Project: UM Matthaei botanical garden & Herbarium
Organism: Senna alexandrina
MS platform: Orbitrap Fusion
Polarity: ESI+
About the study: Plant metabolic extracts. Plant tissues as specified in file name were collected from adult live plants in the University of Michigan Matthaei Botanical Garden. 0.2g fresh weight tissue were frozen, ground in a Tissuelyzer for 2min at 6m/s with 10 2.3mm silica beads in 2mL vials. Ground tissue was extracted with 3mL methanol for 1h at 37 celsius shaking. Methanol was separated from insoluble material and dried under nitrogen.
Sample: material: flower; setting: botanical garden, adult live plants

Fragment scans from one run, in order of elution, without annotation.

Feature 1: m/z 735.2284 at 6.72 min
  213.1312,4
  247.0952,6
  271.0950,8
  285.0751,94
  289.1066,100
  301.1059,48
  447.1272,9

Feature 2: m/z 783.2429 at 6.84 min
  239.0698,67
  240.0775,4
  241.0851,7
  525.1536,100
  543.1653,12
  765.2284,7

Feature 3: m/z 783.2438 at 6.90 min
  239.0698,76
  241.0847,4
  525.1534,100
  543.1655,15
  765.2339,8

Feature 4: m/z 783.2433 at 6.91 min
  239.0694,72
  241.0852,5
  525.1536,100
  543.1634,18
  765.2304,10

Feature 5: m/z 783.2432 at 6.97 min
  239.0697,94
  241.0863,8
  525.1536,100
  543.1625,32
  765.2270,8

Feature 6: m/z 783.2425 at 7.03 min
  239.0701,100
  239.0939,6
  241.0859,7
  507.1407,4
  525.1531,80
  543.1633,43
  765.2304,14

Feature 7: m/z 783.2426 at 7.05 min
  239.0696,81
  240.0776,4
  241.0844,5
  525.1534,100
  543.1641,25
  765.2263,7

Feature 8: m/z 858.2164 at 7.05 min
  75.9799,6
  583.1038,100
  729.1738,17
  747.6426,8
  783.1816,21

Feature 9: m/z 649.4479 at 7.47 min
  131.1062,5
  177.0879,94
  193.1192,37
  207.0984,53
  223.1297,100
  253.1400,61
  269.1712,8
  283.1519,5
  299.1811,8
  369.2244,5

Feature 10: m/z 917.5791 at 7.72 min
  503.2432,21
  521.2526,12
  547.2305,11
  551.2651,98
  552.2737,46
  565.2433,32
  579.2603,60
  580.2677,8
  606.2458,15
  607.2535,39
  621.2337,8
  639.2806,100
  799.5509,4
  830.5719,9
  885.5502,33
  899.5350,4
  917.5735,53

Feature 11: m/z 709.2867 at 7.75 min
  301.0702,4
  313.0700,7
  325.0695,8
  367.0803,52
  441.0993,21
  445.1120,7
  459.1099,12
  495.2644,8
  496.2682,17
  515.1721,93
  551.3276,7
  552.3307,20
  561.1411,20
  589.2451,19
  608.3928,22
  635.2139,100
  664.4558,15

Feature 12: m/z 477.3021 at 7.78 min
  177.0880,61
  207.0984,100
  253.1401,29
  283.1506,39
  329.1924,23

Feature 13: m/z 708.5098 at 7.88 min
  439.2019,12
  495.2646,88
  551.3273,100
  607.3898,89
  663.4521,60

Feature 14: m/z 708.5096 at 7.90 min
  439.2029,13
  495.2647,95
  551.3272,100
  607.3895,87
  663.4518,61

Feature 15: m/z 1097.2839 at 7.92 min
  489.0958,13
  503.1320,4
  511.1015,7
  529.1116,40
  757.1671,5
  765.1947,5
  775.1786,41
  793.1888,100

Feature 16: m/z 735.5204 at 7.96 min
  59.0498,4
  131.1064,6
  177.0879,77
  184.0728,6
  193.1192,69
  207.0984,24
  223.1296,100
  239.1606,6
  253.1399,23
  269.1714,14

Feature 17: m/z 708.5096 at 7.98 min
  439.2029,13
  495.2649,92
  551.3273,100
  607.3897,93
  663.4521,61

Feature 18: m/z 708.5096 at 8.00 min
  439.2024,13
  495.2646,94
  551.3270,100
  607.3895,96
  663.4518,65

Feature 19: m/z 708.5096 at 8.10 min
  439.2015,13
  495.2646,96
  551.3270,100
  607.3897,87
  663.4519,60

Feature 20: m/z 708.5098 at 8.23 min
  439.2015,12
  495.2647,93
  551.3270,100
  607.3896,95
  663.4521,62

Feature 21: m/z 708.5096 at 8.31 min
  439.2020,12
  495.2649,91
  551.3273,100
  607.3897,90
  663.4521,63

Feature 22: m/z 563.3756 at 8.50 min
  131.1063,4
  177.0879,100
  193.1192,11
  207.0985,99
  223.1296,51
  253.1401,79
  283.1507,27
  299.1823,5
  329.1923,22

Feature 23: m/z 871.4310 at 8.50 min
  198.9679,13
  262.9301,5
  280.9413,11
  298.9514,22
  312.9669,9
  313.2728,70
  333.1503,100
  335.2575,43
  336.9666,8
  354.9767,26
  372.9879,56
  385.2011,4
  407.1862,19
  573.4853,7
  593.2065,8
  611.2167,51
  615.1903,20
  633.1998,28

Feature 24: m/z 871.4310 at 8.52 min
  198.9682,12
  230.9948,6
  262.9292,9
  280.9412,9
  298.9507,23
  313.2724,72
  333.1502,100
  335.2578,44
  336.9658,12
  354.9775,25
  372.9878,56
  385.2012,7
  407.1867,20
  449.1997,5
  593.2062,11
  611.2167,48
  615.1895,24
  633.1988,23
  674.0622,5

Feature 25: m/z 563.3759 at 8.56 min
  177.0880,95
  193.1196,12
  207.0984,100
  223.1296,48
  253.1401,71
  283.1506,20
  299.1815,6
  329.1919,13
  369.2220,5

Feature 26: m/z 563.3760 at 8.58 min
  177.0880,92
  193.1190,7
  207.0985,100
  223.1296,56
  253.1399,73
  283.1505,24
  299.1831,6
  329.1902,15

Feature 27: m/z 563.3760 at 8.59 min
  131.1066,5
  177.0880,100
  193.1192,14
  207.0983,99
  223.1299,56
  253.1400,65
  283.1507,28
  299.1843,5
  329.1917,16
  369.2241,6
  391.4760,5
